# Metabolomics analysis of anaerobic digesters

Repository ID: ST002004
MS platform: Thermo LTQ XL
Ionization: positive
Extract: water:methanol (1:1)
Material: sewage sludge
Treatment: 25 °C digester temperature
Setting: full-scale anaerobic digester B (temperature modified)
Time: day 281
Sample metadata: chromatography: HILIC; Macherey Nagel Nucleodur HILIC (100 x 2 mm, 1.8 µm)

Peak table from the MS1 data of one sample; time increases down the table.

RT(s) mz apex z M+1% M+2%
266 138.042 1.4e4 - - -
267 136.061 2.7e5 - - -
268 64.015 2.5e5 1 2 -
268 189.123 1.1e4 - - -
268 129.065 1.0e4 - - -
269 242.113 1.6e5 - - -
269 230.175 8.1e3 - - -
270 83.060 2.6e4 - - -
271 126.066 2.9e5 - - -
271 105.042 8.8e3 - - -
273 69.044 2.1e5 - - -
273 243.116 1.4e4 - - -
274 127.069 9.3e3 - - -
275 242.080 3.3e4 - - -
275 99.055 9.9e3 - - -
275 80.993 8.9e3 - - -
276 88.075 3.1e5 - - -
276 59.060 2.0e5 - - -
277 307.043 8.2e4 - - -
277 269.106 1.7e4 1 21 -
277 397.294 9.9e3 - - -
277 286.107 9.9e3 - - -
279 372.036 1.9e4 - - -
281 391.283 1.0e4 - - -
282 64.015 3.4e5 - - -
282 182.948 1.6e4 - - -
282 179.972 1.3e4 - - -
283 60.044 3.3e5 1 2 -
283 164.110 1.4e5 - - -
283 80.947 9.1e3 - - -
283 356.156 8.4e3 - - -
283 198.922 8.3e3 - - -
284 69.044 2.1e5 - - -
285 64.015 2.0e5 - - -
285 111.066 1.7e4 - - -
285 537.167 1.2e4 - - -
286 378.322 8.0e3 - - -
287 270.085 9.4e3 - - -
287 374.034 9.4e3 - - -
287 96.921 8.8e3 - - -
288 126.066 2.9e5 - - -
288 136.061 1.1e5 - - -
289 118.086 1.9e4 - - -
289 286.118 1.5e4 - - -
289 350.326 9.5e3 - - -
289 165.113 8.8e3 - - -
290 284.098 1.6e4 - - -
292 554.193 1.1e4 - - -
292 113.045 1.1e4 - - -
294 88.075 3.2e5 - - -
294 137.043 2.4e4 - - -
294 291.069 1.3e4 - - -
295 246.206 9.1e3 - - -
295 105.042 1.2e4 - - -
295 124.087 9.7e3 - - -
298 287.116 6.6e4 - - -
299 266.088 1.8e4 - - -
299 269.106 1.3e4 - - -
299 286.119 1.3e4 - - -
299 308.046 1.1e4 - - -
299 512.414 8.8e3 - - -
300 59.060 2.4e5 - - -
300 206.024 8.9e3 - - -
300 141.032 8.7e3 - - -
301 88.075 2.8e5 - - -
301 114.091 1.2e4 - - -
303 64.015 3.6e5 - - -
303 380.191 1.9e4 - - -
304 88.075 3.0e5 - - -
304 482.404 1.5e4 - - -
305 60.044 3.2e5 - - -
305 112.050 3.4e4 - - -
306 59.060 2.9e5 - - -
306 164.110 2.2e5 - - -
306 213.054 1.0e4 - - -
307 268.097 1.3e4 - - -
307 363.164 9.3e3 - - -
307 81.044 8.4e3 - - -
308 143.081 1.3e4 - - -
308 389.257 1.1e4 - - -
308 113.070 9.0e3 - - -
309 259.106 1.6e4 - - -
309 415.324 1.6e4 - - -
309 73.039 9.3e3 - - -
310 88.075 3.2e5 - - -
310 161.091 1.8e4 - - -
311 164.110 2.5e5 1 5 -
311 388.253 6.2e4 - - -
311 308.170 1.2e4 - - -
311 409.183 1.0e4 - - -
311 503.376 8.7e3 - - -
313 129.065 1.7e4 - - -
313 228.195 1.0e4 - - -
314 60.044 3.6e5 1 1 -
314 164.110 2.7e5 - - -
314 69.044 2.5e5 - - -
314 105.042 1.6e4 - - -
315 274.267 1.3e4 - - -
315 99.055 1.3e4 - - -
316 275.277 1.6e5 1 7 -
316 124.087 1.3e4 - - -
317 269.080 5.5e4 - - -
317 414.321 4.2e4 - - -
317 198.185 3.8e4 1 13 -
318 59.060 3.0e5 - - -
318 181.027 1.4e4 - - -
318 326.067 1.1e4 - - -
318 112.895 1.1e4 - - -
318 145.096 8.1e3 - - -
318 69.044 2.6e5 - - -
318 151.096 1.4e4 - - -
318 286.122 9.3e3 - - -
318 199.180 8.3e3 - - -
319 60.044 3.6e5 - - -
319 164.110 2.8e5 - - -
319 263.009 1.4e4 - - -
319 371.298 1.1e4 - - -
319 179.972 1.1e4 - - -
320 59.060 3.1e5 - - -
320 397.294 1.2e4 - - -
320 152.959 1.2e4 - - -
320 141.065 1.0e4 - - -
321 496.420 8.2e3 - - -
322 101.071 6.9e4 - - -
322 286.107 1.5e4 - - -
322 288.117 8.6e3 - - -
323 64.015 3.6e5 1 2 -
323 88.075 3.1e5 - - -
323 370.295 4.0e4 - - -
323 83.060 3.5e4 - - -
323 294.154 1.1e4 - - -
323 251.077 1.1e4 - - -
324 60.044 3.2e5 - - -
324 69.044 2.5e5 - - -
324 274.279 1.4e4 - - -
324 324.228 9.3e3 - - -
324 114.091 9.0e3 - - -
326 64.015 3.8e5 - - -
326 171.149 5.4e4 - - -
326 175.107 1.5e4 - - -
326 300.965 1.4e4 - - -
328 195.122 1.2e4 - - -
328 284.098 1.0e4 - - -
328 468.389 8.6e3 - - -
329 287.116 1.1e5 - - -
329 177.032 4.7e4 - - -
329 137.045 3.2e5 - - -
330 251.069 1.3e4 - - -
331 69.044 2.3e5 - - -
331 370.331 1.4e4 - - -
331 526.430 1.2e4 - - -
332 152.056 2.0e5 - - -
332 268.097 2.3e4 - - -
332 200.902 1.6e4 - - -
332 96.921 1.4e4 - - -
332 288.117 1.1e4 - - -
332 289.114 8.7e3 - - -
332 319.226 8.7e3 - - -
332 441.343 8.0e3 - - -
332 80.993 7.9e3 - - -
333 146.980 5.7e4 - - -
333 83.060 3.0e4 - - -
334 144.982 1.5e5 - - -
334 112.047 1.7e4 - - -
334 286.106 1.4e4 - - -
334 165.109 1.3e4 - - -
334 181.028 1.2e4 - - -
334 373.350 8.6e3 - - -
335 288.110 6.6e4 - - -
335 515.243 3.7e4 1 37 -
336 114.091 1.5e4 - - -
336 112.044 1.2e4 - - -
337 325.073 1.3e4 - - -
337 377.325 8.2e3 - - -
337 259.107 8.2e3 - - -
338 59.060 3.9e5 - - -
338 166.072 1.8e4 - - -
338 364.091 8.0e3 - - -
339 105.042 1.2e4 - - -
339 307.036 1.1e4 - - -
339 99.055 9.1e3 - - -
339 114.892 8.7e3 - - -
339 60.044 3.3e5 - - -
339 69.044 2.5e5 - - -
339 127.086 9.0e3 - - -
340 81.987 5.5e4 - - -
340 162.946 1.2e4 - - -
340 126.066 1.1e4 - - -
340 328.321 1.0e4 - - -
341 496.178 1.2e4 - - -
342 130.158 2.6e4 - - -
342 228.092 1.7e4 - - -
342 205.118 1.2e4 - - -
343 286.122 1.7e4 - - -
343 60.063 8.2e3 - - -
344 74.096 4.9e4 - - -
344 113.071 1.5e4 - - -
344 404.248 1.3e4 - - -
344 70.048 8.5e3 - - -
344 65.019 8.0e3 - - -
